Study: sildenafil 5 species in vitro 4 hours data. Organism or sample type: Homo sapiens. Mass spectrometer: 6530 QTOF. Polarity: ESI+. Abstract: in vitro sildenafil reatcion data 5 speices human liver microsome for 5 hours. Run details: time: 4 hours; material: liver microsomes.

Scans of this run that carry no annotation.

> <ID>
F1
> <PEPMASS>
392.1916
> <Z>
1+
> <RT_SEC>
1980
100.049 : 10000
154.075 : 2827
213.046 : 2515
146.117 : 1525
207.093 : 1405
161.058 : 1399
336.106 : 1338
245.870 : 1307
292.116 : 1219
128.959 : 1072
281.161 : 857
212.927 : 688
255.854 : 685
245.930 : 562
375.698 : 537
247.103 : 535
308.754 : 534
279.899 : 457
//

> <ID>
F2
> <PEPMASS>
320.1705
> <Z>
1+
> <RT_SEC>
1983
100.047 : 10000
125.059 : 6992
103.052 : 4587
106.071 : 4141
113.976 : 3870
112.112 : 3779
120.951 : 3279
199.101 : 2993
130.974 : 2913
123.079 : 2910
109.949 : 1589
101.023 : 1349
171.066 : 1031
202.912 : 992
101.045 : 944
100.140 : 864
150.119 : 786
100.094 : 710
//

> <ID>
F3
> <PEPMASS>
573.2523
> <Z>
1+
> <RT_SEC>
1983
573.254 : 10000
343.138 : 2197
501.221 : 1383
271.120 : 655
212.054 : 490
253.101 : 445
140.068 : 424
344.137 : 351
457.201 : 320
359.116 : 308
326.909 : 294
235.131 : 285
307.139 : 280
333.118 : 261
137.109 : 238
418.836 : 235
254.092 : 228
205.083 : 210
//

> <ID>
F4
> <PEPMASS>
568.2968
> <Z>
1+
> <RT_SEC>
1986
100.048 : 10000
101.048 : 2013
182.075 : 1041
302.374 : 1005
212.063 : 671
125.056 : 573
353.764 : 552
439.215 : 519
101.009 : 506
418.697 : 486
186.104 : 413
302.091 : 410
384.196 : 369
553.268 : 332
100.114 : 262
101.105 : 260
129.101 : 233
171.057 : 211
//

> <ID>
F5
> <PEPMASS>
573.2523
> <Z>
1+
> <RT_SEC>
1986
573.248 : 10000
343.134 : 4521
271.113 : 2200
253.096 : 941
344.133 : 815
502.240 : 693
501.231 : 684
345.135 : 424
325.124 : 419
498.239 : 414
210.001 : 356
285.074 : 269
159.082 : 222
209.032 : 209
349.110 : 203
249.143 : 193
413.166 : 168
397.998 : 164
//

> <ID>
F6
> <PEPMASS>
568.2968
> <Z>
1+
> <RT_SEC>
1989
100.047 : 10000
101.050 : 2134
135.114 : 1281
351.214 : 764
394.135 : 549
133.084 : 507
112.036 : 502
117.053 : 498
407.184 : 464
222.112 : 395
189.110 : 394
102.018 : 353
272.981 : 289
327.199 : 271
141.042 : 247
337.217 : 246
317.926 : 244
291.978 : 232
//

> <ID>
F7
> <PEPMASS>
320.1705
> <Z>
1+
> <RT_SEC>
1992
100.047 : 10000
127.051 : 4519
107.084 : 3655
105.072 : 2842
134.969 : 2097
125.057 : 1864
171.063 : 1694
100.117 : 1619
225.070 : 1273
156.091 : 1066
145.084 : 865
200.242 : 858
166.075 : 700
309.831 : 560
159.867 : 524
226.159 : 507
136.123 : 505
247.184 : 493
//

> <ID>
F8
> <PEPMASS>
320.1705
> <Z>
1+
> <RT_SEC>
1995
100.041 : 10000
109.062 : 8379
109.098 : 5293
173.036 : 4387
125.059 : 3110
242.091 : 2297
108.089 : 1338
215.907 : 1219
115.003 : 1155
115.028 : 1049
100.995 : 862
100.109 : 793
113.858 : 786
182.006 : 676
107.845 : 674
147.038 : 671
175.205 : 671
183.227 : 669
//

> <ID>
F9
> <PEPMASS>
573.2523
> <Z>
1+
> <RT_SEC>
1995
573.250 : 10000
343.138 : 2661
501.230 : 1871
344.124 : 740
483.307 : 465
221.099 : 439
271.117 : 404
508.670 : 254
502.229 : 246
118.078 : 233
457.190 : 227
272.132 : 199
356.829 : 192
324.844 : 190
482.141 : 173
504.227 : 156
251.119 : 154
344.211 : 125
//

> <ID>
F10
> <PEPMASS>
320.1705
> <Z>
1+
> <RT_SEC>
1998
100.048 : 10000
202.902 : 2451
168.910 : 1956
115.053 : 1761
120.078 : 1565
128.018 : 1194
125.054 : 1146
118.922 : 1002
123.057 : 930
140.960 : 731
109.033 : 729
172.932 : 718
159.992 : 582
148.076 : 574
176.871 : 544
182.918 : 478
140.998 : 439
129.069 : 428
//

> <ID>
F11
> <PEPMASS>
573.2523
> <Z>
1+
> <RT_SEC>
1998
573.249 : 10000
343.139 : 2949
501.232 : 1166
116.073 : 983
344.139 : 775
271.117 : 720
502.250 : 555
181.040 : 404
485.190 : 316
253.104 : 308
325.067 : 235
517.235 : 232
429.180 : 222
273.181 : 215
343.220 : 172
282.888 : 153
152.998 : 126
503.934 : 119
//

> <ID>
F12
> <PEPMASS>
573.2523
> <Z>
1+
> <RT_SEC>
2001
573.248 : 10000
343.136 : 3760
501.229 : 1138
502.222 : 1009
344.134 : 778
319.157 : 374
325.126 : 370
171.074 : 324
485.202 : 294
503.272 : 210
365.143 : 208
351.137 : 208
271.104 : 206
272.110 : 165
209.069 : 144
158.039 : 144
185.112 : 128
195.812 : 122
//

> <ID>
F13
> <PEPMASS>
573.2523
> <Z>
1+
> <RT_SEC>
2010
573.249 : 10000
343.137 : 2365
501.230 : 1016
344.138 : 643
271.111 : 401
253.106 : 313
129.103 : 254
485.200 : 245
269.128 : 219
213.104 : 216
503.234 : 216
457.191 : 207
344.006 : 195
502.229 : 193
209.070 : 166
345.130 : 163
517.215 : 147
273.124 : 145
//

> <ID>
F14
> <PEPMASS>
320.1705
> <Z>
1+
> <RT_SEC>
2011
100.049 : 10000
104.962 : 7417
231.192 : 4729
169.096 : 4001
256.821 : 3728
111.044 : 3613
105.070 : 2991
218.019 : 2852
129.064 : 2666
121.103 : 2382
220.906 : 2366
117.067 : 2177
314.200 : 2106
135.091 : 1685
184.166 : 1523
183.918 : 1381
109.038 : 1112
239.773 : 1100
//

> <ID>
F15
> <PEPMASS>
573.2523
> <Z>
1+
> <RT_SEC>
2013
573.251 : 10000
343.136 : 3542
501.229 : 1700
344.140 : 1180
502.234 : 618
271.119 : 505
485.200 : 341
413.179 : 151
325.114 : 145
475.210 : 120
343.366 : 109
429.200 : 108
254.102 : 106
503.239 : 104
140.047 : 100
457.210 : 98
345.141 : 90
390.057 : 88
//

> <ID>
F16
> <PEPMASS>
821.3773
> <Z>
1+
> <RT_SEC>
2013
821.377 : 10000
129.100 : 414
591.256 : 285
398.329 : 279
110.070 : 258
120.077 : 174
749.363 : 166
102.054 : 160
136.075 : 155
343.144 : 148
501.230 : 127
101.070 : 117
733.314 : 116
173.052 : 109
519.241 : 104
777.353 : 100
610.079 : 93
521.464 : 91
//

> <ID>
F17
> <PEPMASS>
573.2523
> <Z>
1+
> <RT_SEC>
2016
343.126 : 10000
501.216 : 3204
271.107 : 2263
344.127 : 2008
502.212 : 1209
485.188 : 766
253.101 : 641
325.120 : 455
486.186 : 358
164.144 : 342
413.155 : 331
243.069 : 313
110.095 : 294
415.180 : 268
289.123 : 246
503.219 : 231
//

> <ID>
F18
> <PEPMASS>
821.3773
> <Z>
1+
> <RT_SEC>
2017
591.251 : 10000
343.127 : 6419
749.341 : 4714
129.094 : 4043
120.076 : 3891
592.250 : 3540
751.330 : 3199
167.066 : 3093
136.072 : 2918
101.069 : 2737
383.132 : 2482
234.105 : 2214
156.034 : 2153
309.083 : 2148
730.305 : 2110
634.566 : 1980
195.066 : 1959
733.299 : 1959
//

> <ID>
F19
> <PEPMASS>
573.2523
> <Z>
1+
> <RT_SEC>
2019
343.144 : 10000
501.237 : 3509
344.146 : 1959
271.119 : 1885
502.249 : 1494
485.214 : 760
253.115 : 659
503.244 : 348
486.203 : 330
272.121 : 318
345.144 : 280
289.125 : 233
457.211 : 230
325.135 : 208
//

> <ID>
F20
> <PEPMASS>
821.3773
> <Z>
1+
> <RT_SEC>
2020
591.269 : 10000
343.142 : 9902
120.082 : 6452
501.241 : 5166
749.379 : 4674
519.244 : 3926
129.110 : 3454
692.483 : 3270
579.199 : 3195
357.104 : 2716
146.115 : 2703
344.148 : 2617
114.075 : 2412
225.153 : 2329
750.374 : 2308
157.097 : 2303
//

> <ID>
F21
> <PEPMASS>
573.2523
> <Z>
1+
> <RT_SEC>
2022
573.251 : 10000
343.136 : 2798
501.229 : 1136
502.230 : 471
344.141 : 427
271.113 : 417
485.202 : 145
325.126 : 127
253.101 : 108
503.235 : 104
345.143 : 93
289.124 : 91
413.184 : 84
272.114 : 76
115.074 : 75
486.198 : 73
//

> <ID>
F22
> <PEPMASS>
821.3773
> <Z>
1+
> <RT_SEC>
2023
821.376 : 10000
591.263 : 327
343.138 : 192
749.355 : 137
325.124 : 117
271.112 : 76
148.073 : 62
589.245 : 57
136.075 : 56
639.535 : 54
163.068 : 51
//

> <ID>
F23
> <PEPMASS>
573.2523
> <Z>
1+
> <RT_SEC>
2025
573.252 : 10000
343.135 : 3186
501.232 : 1310
344.140 : 687
502.236 : 504
271.114 : 419
485.197 : 218
325.126 : 159
253.105 : 154
345.140 : 135
503.237 : 128
289.118 : 100
272.117 : 86
457.202 : 84
413.169 : 73
115.075 : 66
//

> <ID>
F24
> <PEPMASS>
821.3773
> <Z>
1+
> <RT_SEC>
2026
821.375 : 10000
591.260 : 363
749.356 : 207
343.134 : 164
162.951 : 84
498.214 : 83
733.322 : 80
750.346 : 80
295.169 : 79
592.248 : 71
420.131 : 65
271.110 : 57
423.210 : 57
429.206 : 56
197.116 : 54
407.832 : 54
184.063 : 53
299.202 : 50
//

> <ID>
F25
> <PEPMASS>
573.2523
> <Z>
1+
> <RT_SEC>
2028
573.250 : 10000
343.137 : 2864
501.230 : 1180
344.138 : 594
502.235 : 505
271.114 : 307
325.125 : 241
485.195 : 134
115.076 : 126
253.106 : 124
503.233 : 106
429.210 : 102
457.206 : 98
413.173 : 83
//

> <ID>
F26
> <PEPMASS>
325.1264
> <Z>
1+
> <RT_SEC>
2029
129.064 : 10000
135.080 : 8193
105.071 : 7979
117.068 : 7246
240.073 : 6055
132.078 : 5088
191.077 : 4424
268.196 : 4128
141.062 : 4053
167.083 : 3813
125.054 : 3628
204.089 : 3479
171.114 : 3279
312.171 : 3213
257.147 : 3069
123.080 : 3008
143.084 : 2886
267.178 : 2717
//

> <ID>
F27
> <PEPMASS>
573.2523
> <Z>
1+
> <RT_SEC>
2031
573.252 : 10000
343.136 : 2854
501.229 : 1283
271.112 : 551
344.138 : 469
502.234 : 371
485.199 : 217
253.106 : 185
325.126 : 159
503.229 : 101
413.174 : 95
345.145 : 84
457.197 : 76
326.121 : 58
//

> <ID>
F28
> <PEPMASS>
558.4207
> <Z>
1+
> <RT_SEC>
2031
117.092 : 10000
115.074 : 2133
138.056 : 1440
118.093 : 1144
181.093 : 1020
193.088 : 1000
245.212 : 928
185.135 : 919
437.110 : 886
309.188 : 778
116.075 : 747
198.136 : 714
264.116 : 692
161.057 : 666
316.131 : 632
284.053 : 632
133.040 : 618
228.105 : 612
//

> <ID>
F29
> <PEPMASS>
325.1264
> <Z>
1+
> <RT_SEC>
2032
165.073 : 10000
254.075 : 6948
141.071 : 6768
105.069 : 5532
206.111 : 5479
145.091 : 5273
155.087 : 4885
159.113 : 4849
193.085 : 4387
245.180 : 4353
106.079 : 4197
197.124 : 4197
131.084 : 4092
158.081 : 3936
138.940 : 3704
169.102 : 3472
136.988 : 3401
237.131 : 2888
//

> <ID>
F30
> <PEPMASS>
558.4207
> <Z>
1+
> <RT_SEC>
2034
117.091 : 10000
115.074 : 2362
147.081 : 1860
283.166 : 1803
327.128 : 1738
109.065 : 1542
177.108 : 1522
197.096 : 1423
135.082 : 1405
144.096 : 1295
155.075 : 1285
137.051 : 1238
194.079 : 1201
225.096 : 1165
119.097 : 1162
160.125 : 1158
118.100 : 1121
102.098 : 1120
//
